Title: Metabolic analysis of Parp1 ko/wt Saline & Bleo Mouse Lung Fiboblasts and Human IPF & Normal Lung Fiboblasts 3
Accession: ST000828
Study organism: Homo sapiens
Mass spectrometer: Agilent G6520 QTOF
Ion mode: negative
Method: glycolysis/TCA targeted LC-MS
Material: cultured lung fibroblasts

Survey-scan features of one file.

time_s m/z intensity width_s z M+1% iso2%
1038 349.018 2.0e3 7 - - -
1038 678.095 1.9e3 14 - - -
1038 78.959 1.5e3 15 - - -
1039 306.989 2.1e3 14 - - -
1039 270.967 1.7e3 13 - - -
1040 207.014 9.9e3 14 - - -
1040 437.031 2.6e3 9 - - -
1040 511.021 1.9e3 14 - - -
1041 489.039 1.1e4 13 1 16 -
1041 388.967 1.6e3 13 - - -
1042 265.041 1.5e4 17 - - -
1043 525.070 3.8e3 14 - - -
1043 541.033 2.5e3 17 - - -
1044 326.978 1.4e4 13 1 6 8
1044 310.989 2.8e3 14 - - -
1044 346.992 2.2e3 19 - - -
1044 145.014 1.9e3 14 - - -
1044 256.238 1.4e3 12 - - -
1045 519.050 1.6e4 16 1 15 -
1045 555.080 2.6e3 12 - - -
1045 388.973 1.9e3 11 - - -
1045 378.974 1.4e3 6 - - -
1046 289.032 6.6e4 18 1 9 3
1046 549.061 1.4e4 13 1 19 -
1046 579.070 4.7e3 13 1 26 -
1046 316.979 3.1e3 20 - - -
1046 571.042 2.0e3 15 - - -
1047 259.022 9.5e4 18 1 8 -
1047 698.121 7.1e3 19 1 33 -
1048 356.988 1.2e4 13 1 11 8
1048 386.999 9.4e3 12 1 11 -
1048 199.000 4.2e3 20 - - -
1048 1074.185 1.7e3 15 - - -
1049 528.052 3.3e3 19 - - -
1049 1066.159 2.1e3 14 1 47 26
1051 255.088 3.3e3 20 - - -
1051 857.973 1.3e3 399 - - -
1052 784.148 1.5e5 20 1 31 8
1052 391.570 1.3e4 21 2 36 -
1052 256.235 1.7e3 88 - - -
1053 806.119 1.1e4 28 1 30 -
1053 157.122 1.8e3 180 - - -
1054 174.940 1.8e3 11 - - -
1056 782.131 3.8e3 15 1 32 -
1056 529.060 2.2e3 16 - - -
1057 288.949 3.0e3 16 - - -
1057 455.095 2.4e3 17 1 23 -
1058 664.115 1.3e5 15 1 25 7
1058 331.552 4.4e3 15 2 28 -
1058 252.914 3.6e3 15 - - -
1059 686.097 9.3e3 16 - - -
1060 134.046 1.8e3 18 - - -
1062 687.099 2.6e3 16 1 31 -
1064 346.054 1.4e4 14 1 15 -
1065 384.965 1.9e3 28 1 23 -
1065 165.018 1.9e3 13 - - -
1068 121.029 2.4e3 15 - - -
1072 112.936 2.5e3 14 - - -
1075 115.001 1.6e3 15 - - -
1078 312.896 1.7e3 11 - - -
1079 234.915 2.3e3 24 1 12 -
1080 174.947 5.6e3 19 - - -
1090 312.905 1.5e3 26 - - -
1092 210.931 3.3e3 29 - - -
1092 288.909 2.3e3 24 - - -
1092 336.897 1.7e3 33 - - -
1093 232.924 5.7e3 33 - - -
1094 136.937 1.4e3 15 - - -
1096 286.911 3.6e3 32 - - -
1100 196.903 2.2e3 23 - - -
1100 136.934 1.5e3 70 - - -
1102 134.893 1.1e4 17 - - -
1102 273.881 2.4e3 19 - - -
1102 350.858 2.2e3 17 1 23 -
1102 174.951 1.9e3 15 - - -
1103 116.927 3.1e3 19 - - -
1104 136.891 4.4e3 15 - - -
1104 192.911 1.6e3 20 - - -
1105 194.905 2.6e4 24 - - -
1105 135.894 1.5e3 14 - - -
1106 272.882 9.3e3 20 - - -
1106 176.894 3.4e3 24 - - -
1106 274.881 1.5e3 22 - - -
1106 288.912 1.5e3 9 - - -
1107 195.905 5.0e3 19 - - -
1116 384.031 6.9e3 19 - - -
1116 420.007 5.5e3 20 - - -
1117 725.106 1.5e4 12 1 27 7
1117 440.026 6.7e3 13 1 20 -
1117 422.007 2.6e3 17 1 26 -
1118 362.049 1.9e5 16 1 12 2
1118 747.088 4.2e3 12 1 30 -
1119 518.003 2.7e3 16 1 31 19
1130 336.897 1.5e3 19 - - -
1131 232.924 5.8e3 20 1 19 -
1131 247.040 1.9e3 97 - - -
1131 256.235 1.5e3 50 - - -
1131 174.954 1.4e3 12 - - -
1132 286.910 3.7e3 20 1 18 51
1134 208.934 6.7e3 23 - - -
1134 312.907 1.4e3 21 - - -
1137 258.920 2.3e3 78 - - -
1139 154.946 4.5e3 130 - - -
1141 343.071 4.5e3 14 1 23 -
1141 517.035 3.8e3 12 1 38 14
1141 959.975 1.5e3 275 - - -
1143 438.956 1.3e3 9 - - -
1144 456.967 1.9e3 8 - - -
1145 277.020 3.7e3 16 - - -
1145 360.978 2.4e3 7 - - -
1145 430.969 1.9e3 6 - - -
1145 394.949 1.5e3 6 - - -
1146 316.973 6.8e3 7 1 13 -
1146 352.992 2.3e3 8 - - -
1146 257.004 1.6e3 20 - - -
1147 574.988 1.3e3 4 - - -
1148 372.969 4.3e3 22 1 18 22
1148 807.993 1.4e3 7 - - -
1149 275.016 1.4e5 16 1 7 -
1149 551.040 1.4e4 11 1 14 7
1149 257.007 1.7e3 16 - - -
1150 296.998 1.1e4 16 - - -
1150 573.020 2.9e3 13 - - -
1152 378.989 3.9e3 13 - - -
1152 177.040 2.0e3 17 - - -
1153 301.013 3.2e3 20 - - -
1153 303.010 2.3e3 17 - - -
1154 784.147 4.1e3 30 1 39 -
1154 245.005 1.7e3 17 - - -
1154 197.039 3.5e4 20 - - -
1156 1018.089 6.9e3 13 1 34 14
1157 116.025 4.5e3 18 - - -
1157 293.996 2.3e3 25 - - -
1158 213.000 1.7e3 15 - - -
1159 192.022 1.6e4 24 - - -
1159 390.034 4.8e3 19 - - -
1159 134.042 1.9e3 22 - - -
1159 397.053 1.4e3 8 - - -
1160 214.996 2.4e3 17 - - -
1160 310.007 1.8e3 22 - - -
1161 154.998 5.1e3 27 - - -
1161 193.025 4.3e3 22 - - -
1161 111.008 3.8e3 24 - - -
1161 984.002 1.7e3 70 - - -
1162 191.019 2.2e5 24 - - -
1162 391.031 1.9e4 16 1 17 6
1162 764.047 1.1e4 18 1 27 9
1162 294.992 9.3e3 24 1 13 -
1162 129.019 6.7e3 23 - - -
1162 117.018 6.7e3 24 1 8 -
1162 85.029 2.0e3 20 - - -
1163 742.066 1.5e5 16 1 25 7
1163 620.018 3.7e4 17 1 20 -
1163 147.029 4.0e3 19 - - -
1163 753.055 2.0e3 13 2 61 -
1164 173.008 2.3e4 23 1 8 -
1164 309.505 8.4e3 17 1 7 -
1166 622.022 2.1e3 18 - - -
1169 928.058 2.1e4 14 1 34 11
1169 950.040 3.3e3 15 - - -
1169 461.009 2.1e3 16 - - -
1171 377.011 6.6e3 14 - - -
1172 384.997 7.3e3 14 1 16 -
1172 384.001 2.3e3 11 - - -
1176 96.969 4.3e3 20 - - -
1176 186.988 3.1e3 20 - - -
1177 184.985 1.7e5 18 - - -
1177 392.958 8.3e3 16 - - -
1177 578.950 3.5e3 14 1 15 -
1177 227.944 1.7e3 16 - - -
1178 370.977 1.1e5 14 1 7 4
1178 984.010 1.4e3 16 - - -
1179 461.006 2.2e3 10 - - -
1180 394.923 2.9e4 13 1 14 7
1180 206.967 9.8e3 23 - - -
1180 185.988 6.5e3 18 - - -
1180 378.964 5.2e3 12 - - -
1180 284.912 2.3e3 15 - - -
1181 226.941 1.5e4 37 - - -
1181 288.958 4.0e3 22 - - -
1182 340.962 4.2e3 9 - - -
1182 472.899 3.4e3 13 1 29 11
1182 134.893 1.3e3 26 - - -
1183 262.962 3.8e3 15 - - -
1183 364.911 1.9e3 12 - - -
1184 366.934 2.7e3 16 - - -
1186 264.950 2.1e3 7 - - -
1186 174.952 2.0e3 15 - - -
1187 352.967 1.9e4 9 1 7 4
1187 454.890 2.2e3 11 - - -
1188 376.912 1.1e4 21 1 15 -
1191 154.951 4.1e3 4 - - -
1193 232.926 1.4e3 7 - - -
1194 246.944 3.3e3 18 - - -
1194 136.933 1.4e3 11 - - -
1195 78.959 1.7e4 19 - - -
1195 174.952 2.0e3 78 - - -
1196 166.974 4.5e4 19 1 5 -
1198 334.956 2.6e4 16 1 9 3
1198 148.964 8.2e3 22 - - -
1198 156.936 5.4e3 27 - - -
1199 244.951 1.5e4 27 1 10 -
1199 400.907 1.6e3 15 - - -
1201 436.878 2.8e3 21 - - -
1201 594.001 1.9e3 14 1 28 -
1206 612.012 1.3e3 18 - - -
1207 875.030 1.6e3 13 1 29 -
1207 158.926 1.6e3 17 - - -
1208 400.907 1.8e3 17 - - -
1209 426.021 1.9e5 17 1 13 3
1209 853.049 6.7e3 13 1 29 8
1209 322.929 6.7e3 25 1 16 14
1209 441.039 5.8e3 18 - - -
1209 440.038 1.3e3 18 - - -
1210 448.002 9.8e3 17 1 14 -
1210 503.997 7.8e3 14 1 18 -
1210 234.916 1.9e3 39 - - -
1210 157.122 1.5e3 141 - - -
1211 483.978 1.8e3 18 - - -
1211 400.903 1.7e3 15 - - -
1211 346.055 1.5e3 19 - - -
1211 408.012 1.4e3 12 - - -
1211 485.981 1.3e3 18 - - -
1214 581.970 1.8e3 13 1 25 -
1214 366.936 1.6e3 13 - - -
1216 372.970 2.8e3 41 1 29 17
1216 173.002 2.7e3 15 - - -
1217 294.992 2.9e3 23 - - -
1223 288.907 1.3e3 13 - - -
1224 173.957 1.5e3 60 - - -
1225 208.934 6.1e3 28 - - -
1225 312.906 2.0e3 32 1 24 49
1226 248.971 1.8e3 39 - - -
1227 232.923 5.6e3 29 - - -
1228 286.910 2.9e3 27 - - -
1229 210.931 2.6e3 28 - - -
1229 288.912 1.5e3 14 - - -
1229 984.002 1.3e3 53 - - -
1230 128.034 1.4e3 203 - - -
1230 330.917 1.4e3 46 - - -
1231 322.926 2.4e3 10 - - -
1231 294.992 2.1e3 22 - - -
1232 258.920 3.1e3 41 - - -
1232 136.937 1.4e3 12 - - -
1234 367.018 1.6e3 14 - - -
1237 194.905 3.3e3 116 - - -
1238 360.969 6.5e3 17 1 10 -
1240 338.987 7.1e4 17 1 9 4
1240 398.953 3.9e3 16 1 14 -
1240 226.941 2.6e3 41 - - -
1241 458.921 1.8e3 17 - - -
1245 366.935 1.9e3 52 - - -
1248 424.557 1.7e3 16 - - -
1253 831.100 3.7e3 22 - - -
1253 519.992 1.3e3 18 - - -
1254 414.544 4.7e3 23 - - -
1255 463.999 1.4e3 24 - - -
1256 830.097 1.0e4 23 - - -
1256 959.976 1.5e3 308 - - -
1257 134.046 5.3e3 25 - - -
1257 472.525 2.5e3 23 2 48 -
1257 673.060 2.1e3 19 - - -
1257 833.068 2.1e3 18 - - -
1257 910.038 1.7e3 19 - - -
1257 336.026 1.5e3 19 - - -
1257 395.546 1.5e3 14 - - -
1258 808.117 1.9e5 19 1 27 11
1258 403.554 1.2e5 20 2 30 -
1258 442.015 2.8e4 18 1 14 3
1258 792.102 1.5e3 21 1 32 -
1259 433.537 6.6e3 17 - - -
1259 850.074 4.3e3 10 1 33 40
1259 928.049 1.4e3 20 1 42 -
1260 832.068 5.9e3 20 - - -
1260 511.514 2.1e3 23 - - -
1261 388.545 5.1e3 20 2 25 -
1261 728.149 2.4e3 21 1 39 14
1261 760.076 2.3e3 20 1 37 -
1261 408.013 1.5e3 20 - - -
1262 776.107 3.4e4 18 1 29 12
1262 387.549 2.7e4 20 2 29 -
1262 798.089 4.2e3 18 - - -
1262 434.039 2.3e3 19 - - -
1263 758.058 1.4e3 19 - - -
1265 398.540 1.7e3 20 - - -
1265 799.091 1.4e3 21 - - -
1267 380.541 4.3e3 19 2 31 -
1268 744.081 2.6e4 29 1 31 12
1272 174.952 1.4e3 7 - - -
1273 766.101 1.0e4 21 1 30 13
1275 371.536 1.4e4 21 2 30 -
1275 382.547 7.7e3 24 2 34 -
1278 372.540 1.4e3 22 - - -
1279 256.236 1.4e3 31 - - -
1280 396.864 1.4e3 30 - - -
1287 174.954 1.5e3 20 - - -
1288 210.931 2.9e3 46 - - -
1288 234.918 1.4e3 56 - - -
1290 184.985 6.0e3 28 - - -
1300 174.956 1.8e3 7 - - -
1302 474.840 1.3e3 55 1 32 -
1304 174.952 1.8e3 9 - - -
1305 528.966 1.7e3 20 - - -
1306 565.949 2.1e3 16 1 26 -
1308 527.965 9.6e3 18 - - -
1308 516.972 1.9e3 15 2 49 -
1308 448.002 1.5e3 21 - - -
1309 505.987 9.9e4 18 1 13 4
1309 426.020 1.5e4 20 1 14 7
1309 587.973 2.1e3 19 - - -
1309 516.018 1.5e3 18 - - -
1309 226.943 1.3e3 18 - - -
1310 896.017 2.0e3 12 - - -
1310 807.989 1.8e3 202 - - -
1311 547.943 2.4e3 15 - - -
1312 406.541 4.6e3 16 1 16 -
1313 638.028 1.5e3 82 - - -
1315 407.043 1.4e3 12 - - -
1323 396.862 1.6e3 41 - - -
1325 194.908 2.0e3 9 - - -
1329 247.040 1.9e3 48 - - -
1329 984.005 1.4e3 93 - - -
1330 314.906 1.5e3 27 - - -
1331 272.882 1.5e3 156 - - -
1334 288.909 1.9e3 46 - - -
1340 257.924 1.3e3 63 - - -
1342 234.922 1.4e3 11 - - -
1342 157.122 1.3e3 48 - - -
1348 605.995 1.5e3 32 - - -
1351 217.004 2.8e3 8 - - -
1353 234.920 1.5e3 74 - - -
1354 443.018 2.0e3 22 - - -
1355 543.959 8.8e3 20 - - -
1356 521.981 7.5e4 20 1 13 4
1356 158.925 1.3e3 20 - - -
1357 442.015 1.4e4 22 - - -
1357 581.946 2.5e3 21 1 26 -
1357 194.906 2.4e3 53 - - -
1357 532.967 2.0e3 16 2 37 -
1357 603.965 1.5e3 20 - - -
1357 559.932 1.4e3 20 - - -
1358 271.470 1.5e3 19 - - -
1361 463.991 2.2e3 25 - - -
1361 544.959 1.8e3 24 - - -
1372 396.864 2.0e3 147 - - -
1378 332.914 1.4e3 71 - - -
1380 286.911 4.5e3 445 - - -
1380 288.908 2.3e3 113 - - -
1382 247.040 2.0e3 56 - - -
1391 330.917 3.0e3 265 - - -
1394 257.921 1.6e3 9 - - -
1401 194.904 1.3e3 13 - - -
1404 233.923 1.5e3 121 - - -
1414 332.918 1.5e3 16 - - -
1421 312.907 3.5e3 306 - - -
1428 234.920 1.5e3 34 - - -
1431 335.904 1.4e3 9 - - -
1431 984.003 1.3e3 42 - - -
1432 336.897 4.2e3 305 - - -
1437 601.947 2.0e3 22 - - -
1440 233.924 1.5e3 67 - - -
1441 292.890 1.4e3 172 - - -
1442 332.914 1.8e3 121 - - -
1443 258.920 6.4e3 310 1 20 -
1458 210.931 4.1e3 156 - - -
1460 234.921 1.5e3 188 - - -
1465 155.946 1.8e3 77 - - -
1473 311.910 1.3e3 73 - - -
1475 605.997 1.6e3 221 - - -
1476 314.905 1.8e3 124 - - -
1476 744.081 1.4e3 38 - - -
1483 314.907 1.4e3 10 - - -
1486 174.955 2.6e3 195 - - -
1490 156.946 1.4e3 23 - - -
1494 288.911 1.7e3 18 - - -
1494 396.863 1.5e3 96 - - -
1500 332.915 1.3e3 47 - - -
1500 276.929 1.3e3 11 - - -
1504 314.905 1.7e3 118 - - -
1506 259.920 1.3e3 59 - - -
1506 354.954 1.3e3 32 - - -
1510 233.922 1.3e3 16 - - -
1513 157.121 1.3e3 50 - - -
1517 174.953 2.4e3 5 - - -
1531 283.263 2.3e3 90 - - -
1531 288.908 2.1e3 139 - - -
1533 259.919 1.4e3 31 - - -
1537 174.955 2.8e3 127 - - -
1538 257.924 1.9e3 231 - - -
1545 173.957 3.0e3 281 - - -
1555 984.004 1.4e3 159 - - -
1559 232.924 7.9e3 461 - - -
1562 259.923 1.3e3 10 - - -
1567 233.923 1.4e3 34 - - -
1571 283.265 1.9e3 12 1 30 -
1572 332.918 1.4e3 9 - - -
1573 335.900 1.5e3 68 - - -
1576 209.935 1.3e3 49 - - -
1581 396.863 1.3e3 35 - - -
1591 233.926 1.3e3 11 - - -
